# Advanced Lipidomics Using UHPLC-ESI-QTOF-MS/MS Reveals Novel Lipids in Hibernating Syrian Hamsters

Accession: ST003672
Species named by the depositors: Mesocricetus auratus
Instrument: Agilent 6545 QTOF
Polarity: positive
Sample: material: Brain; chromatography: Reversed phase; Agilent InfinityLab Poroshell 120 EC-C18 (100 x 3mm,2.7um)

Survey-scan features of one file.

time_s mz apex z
787 143.125 3.8e2 -
787 648.462 3.3e2 -
787 279.158 2.6e2 -
788 679.670 1.2e3 -
788 845.734 6.3e2 1
788 479.405 4.2e2 -
788 370.992 4.1e2 -
789 311.006 4.4e2 -
789 242.284 4.2e2 -
789 989.810 3.9e2 -
789 533.441 3.7e2 -
789 784.980 3.7e2 -
791 740.676 9.8e2 1
791 159.037 6.9e2 -
791 660.989 4.8e2 -
791 796.786 4.0e2 -
791 271.973 3.4e2 -
792 781.703 1.5e3 1
792 419.315 4.4e2 -
792 764.761 3.4e2 -
793 807.718 1.2e3 1
793 766.692 5.7e2 -
793 243.978 3.7e2 -
793 1112.903 3.5e2 -
793 608.383 3.2e2 -
793 399.357 3.1e2 -
794 870.739 8.0e2 1
794 327.002 5.2e2 -
794 875.694 4.2e2 -
794 395.356 3.9e2 -
794 846.621 3.7e2 -
794 891.667 3.5e2 -
794 363.310 3.5e2 -
795 305.303 1.4e3 -
795 792.708 7.4e2 -
795 128.126 5.5e2 -
795 445.381 4.4e2 -
795 421.362 4.3e2 -
795 429.376 4.3e2 -
795 1086.888 4.3e2 -
795 403.234 3.4e2 -
795 210.196 2.9e2 -
795 681.650 2.5e2 -
796 788.616 2.2e2 -
798 935.839 3.6e2 -
798 732.546 3.4e2 -
799 693.687 1.5e3 1
799 925.781 1.5e3 1
799 818.724 5.5e2 -
799 672.526 4.2e2 -
799 695.669 4.2e2 -
799 908.812 3.7e2 -
799 924.012 3.6e2 -
799 884.752 3.5e2 -
800 937.796 6.7e2 1
800 456.285 5.3e2 -
800 885.762 5.0e2 -
800 267.017 4.5e2 -
800 226.989 4.3e2 -
800 364.343 3.8e2 -
800 110.084 3.3e2 -
801 795.719 1.7e3 1
801 859.749 1.3e3 1
801 766.775 9.0e2 -
801 754.692 8.5e2 1
801 759.649 3.8e2 -
801 797.661 3.6e2 -
801 605.455 3.4e2 -
803 739.690 6.0e2 -
803 398.232 4.0e2 -
803 810.801 4.0e2 -
803 463.316 4.0e2 -
803 659.513 3.2e2 -
803 465.388 3.2e2 -
803 685.435 2.9e2 -
804 821.734 1.8e3 1
804 780.708 7.9e2 -
804 904.889 6.7e2 1
804 768.985 4.6e2 -
804 1005.954 4.2e2 -
804 447.345 3.8e2 -
804 188.965 3.7e2 -
804 449.395 3.7e2 -
804 590.464 3.3e2 -
805 806.722 6.9e2 -
805 405.368 4.1e2 -
805 185.169 3.3e2 -
806 707.701 6.6e2 -
806 991.828 4.8e2 -
806 709.682 4.1e2 -
806 686.982 3.5e2 -
806 226.996 3.1e2 -
808 244.955 3.5e2 -
808 903.726 3.4e2 -
808 354.997 2.8e2 -
809 269.035 1.0e3 -
809 285.030 5.1e2 -
809 811.678 4.1e2 -
809 832.738 4.1e2 -
809 311.007 3.4e2 -
809 827.651 3.3e2 -
810 873.764 9.4e2 1
810 741.652 4.7e2 -
810 919.698 3.7e2 -
810 238.093 3.4e2 -
810 515.007 3.3e2 -
811 898.771 6.6e2 1
811 132.138 4.0e2 -
811 312.361 3.5e2 -
811 784.980 3.1e2 -
811 676.986 3.0e2 -
813 327.202 6.0e2 -
813 377.330 5.3e2 -
813 425.366 5.3e2 -
813 725.654 4.6e2 -
813 363.310 3.3e2 -
814 780.791 5.4e2 -
814 789.636 5.4e2 -
814 605.454 3.4e2 -
814 493.024 2.5e2 -
816 773.661 7.8e2 -
816 799.678 4.9e2 -
816 585.478 2.8e2 -
816 815.653 5.4e2 -
816 608.385 3.4e2 -
818 794.723 1.1e3 -
818 953.813 5.1e2 1
818 143.125 3.9e2 -
818 732.548 3.6e2 -
819 820.738 1.4e3 -
819 104.107 4.8e2 -
821 905.876 1.0e3 1
821 913.795 8.1e2 1
821 825.693 7.0e2 1
821 846.754 6.2e2 -
821 841.669 6.0e2 1
821 816.652 3.9e2 -
822 283.175 1.1e3 -
822 721.717 7.8e2 1
822 239.022 4.3e2 -
822 399.023 3.9e2 -
822 370.991 3.9e2 -
822 964.872 3.7e2 -
822 210.197 2.9e2 -
822 654.992 2.6e2 -
823 152.107 3.5e2 -
823 256.977 3.1e2 -
825 607.018 3.4e2 -
826 723.698 4.2e2 -
827 787.678 8.6e2 1
827 803.652 7.8e2 1
827 794.806 5.6e2 -
827 226.988 5.3e2 -
827 963.871 3.0e2 -
827 110.084 2.8e2 -
828 767.722 6.2e2 -
828 172.115 6.1e2 -
828 118.123 4.7e2 -
828 166.159 4.5e2 -
828 591.023 4.3e2 -
828 242.284 4.1e2 -
830 808.738 1.2e3 -
830 829.668 4.5e2 1
830 377.015 3.6e2 -
831 834.755 7.8e2 -
831 813.694 4.8e2 -
831 449.395 3.4e2 -
831 313.023 3.2e2 -
833 967.829 1.4e3 1
833 230.248 4.8e2 -
833 325.227 4.5e2 -
833 927.808 4.2e2 -
833 839.710 4.1e2 -
834 901.797 8.8e2 1
834 855.683 4.4e2 -
834 784.981 3.8e2 -
834 226.995 3.8e2 -
835 737.714 4.7e2 -
835 735.733 4.5e2 -
835 395.355 3.8e2 -
835 428.375 3.6e2 -
835 389.397 3.2e2 -
835 696.648 2.8e2 -
838 312.363 2.9e2 -
838 389.258 2.5e2 -
839 452.993 4.0e2 -
840 623.618 4.6e2 -
840 659.513 3.8e2 -
840 628.999 2.8e2 -
840 157.140 5.5e2 -
840 234.185 4.6e2 -
840 196.181 4.5e2 -
840 449.394 4.3e2 -
840 399.023 3.1e2 -
842 285.030 4.9e2 -
842 267.017 3.7e2 -
842 185.168 3.1e2 -
843 153.139 1.9e3 -
843 801.693 1.8e3 1
843 817.667 1.3e3 1
843 172.115 4.5e2 -
843 313.024 3.0e2 -
843 443.347 3.0e2 -
844 843.683 7.6e2 1
844 900.800 7.0e2 -
844 239.022 4.2e2 -
844 202.216 3.9e2 -
845 874.784 7.4e2 -
845 869.699 5.1e2 -
845 749.748 4.3e2 -
845 589.528 2.9e2 -
847 853.725 6.5e2 -
847 827.709 5.4e2 1
847 242.006 4.7e2 -
847 879.741 3.7e2 -
848 848.769 1.1e3 -
848 327.382 3.9e2 -
848 608.385 3.6e2 -
848 607.017 3.1e2 -
850 933.908 6.0e2 1
850 654.991 3.3e2 -
850 152.107 3.0e2 -
851 104.107 4.0e2 -
851 366.995 4.0e2 -
851 950.917 3.9e2 -
851 399.356 3.4e2 -
851 595.586 3.3e2 -
851 752.991 2.8e2 -
852 150.113 4.7e2 -
852 515.007 3.1e2 -
852 447.346 3.0e2 -
854 401.348 4.6e2 -
854 605.455 4.5e2 -
854 300.988 3.5e2 -
854 313.025 3.0e2 -
855 424.363 1.5e3 -
855 572.452 5.9e2 -
856 350.326 5.6e2 -
856 906.859 5.4e2 -
856 522.598 4.1e2 -
856 318.279 3.1e2 -
856 822.838 4.7e2 -
856 270.001 3.3e2 -
856 169.967 3.3e2 -
857 862.783 5.0e2 -
857 670.988 4.6e2 -
857 244.955 4.1e2 -
857 585.478 3.8e2 -
857 857.698 3.5e2 -
857 444.308 2.8e2 -
857 815.710 1.2e3 1
857 831.683 1.1e3 1
857 836.769 9.9e2 -
857 751.729 5.7e2 -
857 377.014 4.4e2 -
857 841.724 4.1e2 -
857 558.440 3.5e2 -
857 389.260 3.5e2 -
857 370.991 3.4e2 -
857 575.029 2.9e2 -
857 323.042 2.8e2 -
859 239.149 1.5e3 -
859 129.109 4.5e2 -
859 242.284 4.3e2 -
859 294.206 3.5e2 -
860 903.812 1.4e3 -
860 159.000 6.1e2 -
860 867.743 2.9e2 -
861 929.827 4.0e2 -
861 672.525 3.8e2 -
861 509.020 3.7e2 -
861 654.993 3.4e2 -
861 686.983 3.0e2 -
862 572.991 4.4e2 -
862 589.530 4.0e2 -
862 158.154 2.9e2 -
863 995.858 9.7e2 1
863 152.107 4.7e2 -
864 400.344 4.8e2 -
864 190.126 4.3e2 -
864 519.003 3.6e2 -
864 512.415 1.6e3 -
864 904.816 7.8e2 1
864 184.979 3.4e2 -
864 166.159 3.4e2 -
865 182.165 5.8e2 -
865 285.030 4.9e2 -
865 607.018 4.6e2 -
865 385.179 4.6e2 -
865 285.335 3.7e2 -
865 920.911 3.7e2 -
865 243.978 3.6e2 -
865 118.123 3.1e2 -
866 312.363 4.0e2 -
867 165.965 5.4e2 -
867 216.959 4.6e2 -
867 172.115 3.6e2 -
867 746.562 2.9e2 -
868 100.076 7.5e2 -
868 157.140 5.9e2 -
868 399.023 3.9e2 -
868 784.980 3.6e2 -
869 167.154 7.3e2 -
869 585.478 4.4e2 -
869 924.013 3.4e2 -
869 463.316 5.1e2 -
869 395.356 5.0e2 -
869 238.094 3.3e2 -
870 124.112 1.9e3 -
870 284.993 7.8e2 -
870 244.954 4.9e2 -
870 169.133 3.4e2 -
871 429.377 4.9e2 -
871 112.112 1.3e3 -
871 479.405 4.1e2 -
871 447.347 3.4e2 -
873 924.750 6.2e2 -
873 226.988 5.0e2 -
873 876.801 1.4e3 -
873 902.816 1.2e3 -
873 344.228 1.1e3 -
873 881.757 6.5e2 1
873 923.746 5.7e2 -
873 185.170 3.5e2 -
873 907.772 8.4e2 1
873 428.375 4.0e2 -
873 294.206 3.3e2 -
873 427.390 3.1e2 -
875 284.331 1.5e3 -
875 172.115 3.9e2 -
875 515.007 3.8e2 -
875 659.512 3.0e2 -
875 829.725 1.7e3 1
875 845.699 1.7e3 -
875 855.741 6.1e2 1
875 871.714 5.4e2 1
875 350.326 4.5e2 -
875 522.597 3.3e2 -
875 894.825 3.3e2 -
875 356.333 2.6e2 -
875 140.143 5.4e2 -
875 897.732 5.1e2 -
875 150.112 4.6e2 -
875 169.967 3.7e2 -
875 519.001 3.2e2 -
875 609.591 2.5e2 -
877 850.785 1.3e3 -
877 847.703 4.0e2 -
877 194.119 3.7e2 -
878 452.993 4.1e2 -
878 239.022 4.0e2 -
878 300.988 3.5e2 -
878 732.547 2.9e2 -
879 846.702 9.3e2 -
879 607.018 4.0e2 -
879 143.123 3.5e2 -
879 623.617 3.1e2 -
879 443.346 2.6e2 -
880 405.368 4.5e2 -
880 242.284 4.4e2 -
880 227.002 3.2e2 -
881 371.163 7.6e2 -
881 339.001 5.9e2 -
881 118.123 5.2e2 -
881 166.160 4.4e2 -
881 300.202 8.0e2 -
881 230.248 3.9e2 -
882 541.450 4.5e2 -
882 594.983 2.9e2 -
882 142.141 5.3e2 -
882 285.335 4.9e2 -
882 479.405 3.5e2 -
883 882.568 2.9e2 -
884 244.954 4.1e2 -
884 226.990 4.0e2 -
884 654.993 3.8e2 -
884 403.234 3.4e2 -
885 605.455 5.0e2 -
885 447.346 4.0e2 -
885 696.649 3.8e2 -
885 313.024 3.2e2 -
885 131.162 4.7e2 -
885 779.759 3.9e2 -
885 202.216 3.4e2 -
887 480.989 5.6e2 -
887 143.126 4.2e2 -
888 839.788 6.0e2 -
889 843.740 4.8e2 -
889 216.959 4.0e2 -
889 152.106 3.2e2 -
889 509.020 3.1e2 -
889 126.128 8.8e2 -
889 608.386 4.1e2 -
889 104.107 3.6e2 -
889 327.001 3.1e2 -
890 128.125 5.0e2 -
890 623.619 3.1e2 -
891 443.346 4.9e2 -
891 165.965 4.4e2 -
891 239.023 4.0e2 -
